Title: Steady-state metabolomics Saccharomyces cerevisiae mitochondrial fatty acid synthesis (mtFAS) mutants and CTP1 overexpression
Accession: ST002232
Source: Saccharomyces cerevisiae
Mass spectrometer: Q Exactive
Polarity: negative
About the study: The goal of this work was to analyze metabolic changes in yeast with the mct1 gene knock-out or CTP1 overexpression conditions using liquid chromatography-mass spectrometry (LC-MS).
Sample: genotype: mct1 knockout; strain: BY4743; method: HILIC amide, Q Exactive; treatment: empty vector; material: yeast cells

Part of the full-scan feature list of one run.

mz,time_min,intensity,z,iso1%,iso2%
138.056,8.16,2.8e6,-,-,-
623.244,8.16,2.6e6,-,-,-
216.088,8.16,2.4e6,-,-,-
195.006,8.16,1.8e6,-,-,-
71.016,8.16,1.4e6,-,-,-
333.076,8.16,1.3e6,-,-,-
278.981,8.16,5.0e6,1,15,-
154.062,8.16,2.8e6,-,-,-
291.102,8.16,1.9e6,1,26,-
113.072,8.17,1.7e6,-,-,-
110.061,8.17,1.4e6,-,-,-
292.153,8.17,1.3e6,-,-,-
131.095,8.17,3.9e6,-,-,-
305.081,8.17,3.4e6,-,-,-
366.139,8.17,1.4e6,-,-,-
253.047,8.17,1.4e6,-,-,-
233.078,8.18,4.3e6,-,-,-
244.130,8.18,3.2e6,1,17,-
155.046,8.18,3.1e6,-,-,-
383.059,8.18,2.6e6,-,-,-
71.016,8.18,2.3e6,-,-,-
297.138,8.18,2.1e6,-,-,-
248.077,8.18,5.3e6,-,-,-
191.050,8.18,4.0e6,1,17,-
125.025,8.18,2.1e6,-,-,-
436.202,8.18,1.3e6,-,-,-
379.172,8.19,1.8e6,-,-,-
202.098,8.19,1.7e6,-,-,-
319.097,8.19,1.5e6,-,-,-
638.199,8.19,8.3e6,1,30,-
641.207,8.19,4.4e6,-,-,-
222.044,8.19,2.7e6,-,-,-
120.013,8.19,2.5e6,-,-,-
245.093,8.19,2.2e6,-,-,-
237.088,8.19,3.2e6,-,-,-
365.135,8.20,6.3e6,-,-,-
435.198,8.20,5.1e6,-,-,-
429.199,8.20,5.0e6,1,28,-
149.045,8.20,3.6e6,-,-,-
642.206,8.20,7.5e6,1,40,-
